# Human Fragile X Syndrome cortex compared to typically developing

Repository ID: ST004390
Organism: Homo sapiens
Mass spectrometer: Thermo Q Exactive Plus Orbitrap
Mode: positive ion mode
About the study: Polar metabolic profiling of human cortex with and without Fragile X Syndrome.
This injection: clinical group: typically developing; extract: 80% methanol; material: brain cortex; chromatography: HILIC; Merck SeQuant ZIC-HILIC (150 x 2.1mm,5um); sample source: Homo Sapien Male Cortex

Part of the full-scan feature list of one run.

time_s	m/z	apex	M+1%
758	293.218	9.3e4	-
758	241.180	7.1e4	-
758	113.060	6.4e4	-
758	213.094	6.3e4	-
758	163.054	5.7e4	-
759	705.222	2.7e5	-
759	304.066	2.6e5	-
759	650.974	1.4e5	-
759	359.164	1.1e5	-
759	213.160	8.8e4	-
759	194.045	8.4e4	-
759	256.263	6.9e4	-
759	158.118	6.7e4	-
761	714.809	2.6e5	-
761	130.081	2.1e5	-
761	612.694	1.7e5	-
761	612.766	1.6e5	-
761	988.878	1.4e5	-
761	779.790	1.2e5	-
761	286.056	1.1e5	-
761	147.095	1.1e5	-
761	714.390	1.0e5	-
761	331.165	9.7e4	-
761	173.128	9.6e4	-
761	316.190	7.7e4	-
761	85.078	5.8e4	-
762	337.169	2.3e5	-
762	705.139	2.2e5	-
762	769.150	1.6e5	-
762	212.106	1.3e5	-
762	612.838	1.1e5	-
762	141.091	1.0e5	-
762	207.051	1.0e5	-
762	204.171	9.7e4	-
762	167.082	9.2e4	-
762	212.085	8.8e4	-
762	505.257	8.1e4	-
762	184.073	8.0e4	-
762	109.102	6.1e4	-
763	132.091	7.5e4	-
